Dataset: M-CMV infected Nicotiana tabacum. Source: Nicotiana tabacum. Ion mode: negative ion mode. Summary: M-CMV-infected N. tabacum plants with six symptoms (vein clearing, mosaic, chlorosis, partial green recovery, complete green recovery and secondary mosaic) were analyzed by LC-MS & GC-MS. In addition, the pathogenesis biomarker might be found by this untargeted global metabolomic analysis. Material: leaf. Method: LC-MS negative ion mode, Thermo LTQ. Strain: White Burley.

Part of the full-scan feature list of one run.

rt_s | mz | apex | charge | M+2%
130 | 201.2 | 2.0e3 | - | -
130 | 302.0 | 1.8e3 | - | -
130 | 858.9 | 1.8e3 | 1 | -
130 | 446.2 | 1.6e3 | 1 | -
130 | 621.4 | 1.5e3 | - | -
130 | 321.4 | 1.5e3 | - | -
130 | 276.2 | 7.1e2 | - | -
130 | 381.3 | 6.5e2 | - | -
130 | 516.4 | 6.4e2 | - | -
130 | 856.5 | 6.1e2 | - | -
130 | 347.2 | 5.5e2 | - | -
130 | 646.4 | 4.9e2 | - | -
131 | 643.5 | 1.5e3 | - | -
131 | 451.3 | 9.3e2 | - | -
131 | 266.0 | 9.2e2 | - | -
131 | 659.5 | 7.9e2 | - | -
131 | 361.3 | 7.7e2 | - | -
131 | 212.1 | 6.6e2 | - | -
131 | 324.3 | 6.6e2 | - | -
131 | 370.0 | 6.4e2 | - | -
131 | 481.3 | 5.7e2 | - | -
131 | 270.2 | 5.6e2 | - | -
131 | 340.2 | 5.2e2 | - | -
131 | 878.5 | 5.2e2 | - | -
131 | 240.1 | 5.1e2 | - | -
131 | 619.5 | 4.8e2 | - | -
131 | 249.1 | 4.2e3 | - | -
131 | 434.2 | 2.8e3 | 1 | -
131 | 638.4 | 1.9e3 | - | -
131 | 654.4 | 1.3e3 | 1 | -
131 | 403.2 | 1.0e3 | - | -
131 | 410.3 | 9.9e2 | - | -
131 | 450.4 | 8.2e2 | - | -
131 | 642.5 | 7.2e2 | - | -
131 | 544.1 | 6.8e2 | 1 | -
131 | 378.6 | 6.7e2 | - | -
131 | 405.2 | 6.1e2 | - | -
131 | 433.2 | 5.8e2 | - | -
131 | 640.5 | 5.4e2 | - | -
131 | 376.3 | 5.3e2 | - | -
